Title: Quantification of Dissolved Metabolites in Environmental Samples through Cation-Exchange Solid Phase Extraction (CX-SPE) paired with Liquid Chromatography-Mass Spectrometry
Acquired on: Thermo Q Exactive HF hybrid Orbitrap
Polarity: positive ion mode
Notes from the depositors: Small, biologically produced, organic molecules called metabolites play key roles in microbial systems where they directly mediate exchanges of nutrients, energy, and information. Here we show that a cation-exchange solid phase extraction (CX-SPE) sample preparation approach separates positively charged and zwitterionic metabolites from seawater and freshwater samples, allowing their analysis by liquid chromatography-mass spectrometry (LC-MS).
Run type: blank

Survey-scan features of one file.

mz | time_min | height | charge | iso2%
116.071 | 8.43 | 8.9e4 | - | -
412.390 | 8.43 | 8.8e4 | - | -
215.104 | 8.43 | 8.7e4 | - | -
244.119 | 8.43 | 8.6e4 | - | -
252.145 | 8.43 | 8.6e4 | - | -
88.051 | 8.43 | 8.2e4 | - | -
76.076 | 8.43 | 7.0e4 | - | -
120.056 | 8.43 | 6.9e4 | - | -
262.143 | 8.43 | 6.3e4 | - | -
302.244 | 8.43 | 6.2e4 | - | -
173.092 | 8.43 | 5.8e4 | - | -
279.158 | 8.43 | 5.7e4 | - | -
284.162 | 8.43 | 4.9e4 | - | -
155.082 | 8.45 | 1.0e5 | - | -
137.071 | 8.45 | 1.0e5 | - | -
121.076 | 8.45 | 9.7e4 | - | -
195.088 | 8.45 | 9.5e4 | - | -
107.061 | 8.45 | 9.3e4 | - | -
187.119 | 8.45 | 9.2e4 | - | -
243.135 | 8.45 | 7.4e4 | - | -
123.056 | 8.45 | 7.2e4 | - | -
245.151 | 8.45 | 6.0e4 | - | -
245.115 | 8.45 | 5.8e4 | - | -
180.109 | 8.45 | 5.5e4 | - | -
96.081 | 8.45 | 5.3e4 | - | -
298.177 | 8.45 | 4.5e4 | - | -
299.161 | 8.46 | 4.6e4 | - | -
200.103 | 8.46 | 2.3e4 | - | -
185.129 | 8.46 | 2.3e4 | - | -
148.097 | 8.49 | 9.2e4 | - | -
131.045 | 8.49 | 2.7e4 | - | -
153.027 | 8.51 | 3.0e4 | - | -
158.081 | 8.51 | 2.5e4 | - | -
474.647 | 8.53 | 3.5e4 | - | -
243.150 | 8.53 | 2.9e4 | - | -
467.147 | 8.54 | 6.6e4 | - | -
579.688 | 8.54 | 5.4e4 | - | -
136.022 | 8.54 | 5.3e4 | - | -
329.280 | 8.54 | 3.9e4 | - | -
207.018 | 8.54 | 3.5e4 | - | -
